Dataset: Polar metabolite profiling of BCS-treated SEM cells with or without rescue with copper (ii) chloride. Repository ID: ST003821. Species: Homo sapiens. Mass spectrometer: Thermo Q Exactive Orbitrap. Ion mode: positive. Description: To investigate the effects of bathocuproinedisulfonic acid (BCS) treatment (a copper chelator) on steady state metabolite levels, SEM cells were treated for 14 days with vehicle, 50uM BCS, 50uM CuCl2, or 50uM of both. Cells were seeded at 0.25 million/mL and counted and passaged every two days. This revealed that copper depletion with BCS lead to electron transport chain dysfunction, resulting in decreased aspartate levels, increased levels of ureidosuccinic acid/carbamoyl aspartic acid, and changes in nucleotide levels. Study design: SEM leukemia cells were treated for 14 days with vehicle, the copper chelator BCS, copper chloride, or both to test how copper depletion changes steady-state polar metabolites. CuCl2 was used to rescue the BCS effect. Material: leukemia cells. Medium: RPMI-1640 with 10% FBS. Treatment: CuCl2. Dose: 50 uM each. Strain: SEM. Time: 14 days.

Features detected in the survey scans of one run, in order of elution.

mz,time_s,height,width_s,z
757.081,627,2.4e5,12,1
289.053,627,1.6e5,14,-
190.993,627,1.3e5,9,-
222.029,627,6.3e4,12,-
426.124,627,6.2e4,11,-
209.003,628,1.3e5,11,-
349.053,628,7.7e4,11,-
312.126,628,6.9e4,27,-
391.960,631,9.6e4,42,-
243.058,631,7.8e4,9,-
396.914,631,6.7e4,14,-
221.077,633,3.6e5,15,-
232.140,633,2.4e5,17,-
269.077,633,2.2e5,11,-
153.993,633,6.1e4,17,-
262.103,634,2.7e5,21,-
449.336,634,2.1e5,319,-
268.103,634,9.0e4,20,-
252.144,634,7.7e4,147,-
386.162,634,6.5e4,42,-
179.035,636,1.2e5,15,-
370.166,636,7.5e4,66,-
162.009,636,7.4e4,36,-
522.202,636,7.3e4,21,-
461.206,636,6.3e4,27,-
373.073,636,6.1e4,38,-
207.061,637,6.5e5,18,-
259.042,637,2.0e5,14,-
415.083,637,1.3e5,17,-
130.123,637,1.2e5,184,-
403.013,637,1.1e5,11,-
393.102,637,9.8e4,33,-
433.094,637,8.6e4,33,-
266.087,637,8.3e4,44,-
229.032,637,7.3e4,9,-
128.034,639,5.5e5,12,-
250.051,639,3.0e5,17,-
241.032,639,2.6e5,14,-
357.054,639,2.5e5,11,-
139.087,639,1.4e5,18,-
